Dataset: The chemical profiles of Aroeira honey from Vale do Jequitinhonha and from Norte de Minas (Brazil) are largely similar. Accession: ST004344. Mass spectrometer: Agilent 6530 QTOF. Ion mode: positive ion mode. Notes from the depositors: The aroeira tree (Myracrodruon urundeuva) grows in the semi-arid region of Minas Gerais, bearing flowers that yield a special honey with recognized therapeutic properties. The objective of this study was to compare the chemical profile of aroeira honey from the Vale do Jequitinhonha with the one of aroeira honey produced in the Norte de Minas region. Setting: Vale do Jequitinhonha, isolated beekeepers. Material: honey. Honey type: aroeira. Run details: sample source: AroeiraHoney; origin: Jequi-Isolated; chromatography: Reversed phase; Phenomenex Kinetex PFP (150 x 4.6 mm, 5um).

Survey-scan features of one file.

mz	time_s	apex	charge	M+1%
200.045	155	4.7e3	-	-
938.288	155	4.5e3	2	74
144.066	155	3.8e3	-	-
622.170	155	2.4e3	2	53
166.055	155	2.0e3	-	-
848.255	155	1.9e3	2	81
306.119	155	1.9e3	-	-
264.075	155	1.8e3	-	-
286.095	155	1.8e3	-	-
294.117	155	1.6e3	-	-
694.188	155	1.6e3	-	-
338.156	155	1.5e3	-	-
930.294	155	1.5e3	-	-
1181.864	155	1.3e3	-	-
445.121	155	1.2e3	-	-
1108.328	155	1.2e3	-	-
180.064	155	1.1e3	-	-
525.144	155	5.0e3	-	-
1013.317	155	4.6e3	1	49
416.167	155	4.4e3	-	-
129.068	155	3.6e3	-	-
111.048	155	3.6e3	-	-
259.040	155	2.5e3	-	-
420.164	155	2.0e3	-	-
1181.364	155	1.9e3	1	83
280.102	155	1.9e3	-	-
155.022	155	1.9e3	-	-
298.110	155	1.8e3	-	-
1010.307	155	1.7e3	2	76
126.056	155	1.6e3	-	-
867.244	155	1.4e3	-	-
703.196	156	5.0e3	2	59
1019.311	156	2.9e3	2	89
687.213	156	2.9e3	-	-
946.274	156	2.3e3	2	80
1100.340	156	2.2e3	-	-
1175.368	156	1.9e3	1	77
356.147	156	1.8e3	-	-
1198.363	156	1.7e3	-	-
548.153	156	1.4e3	-	-
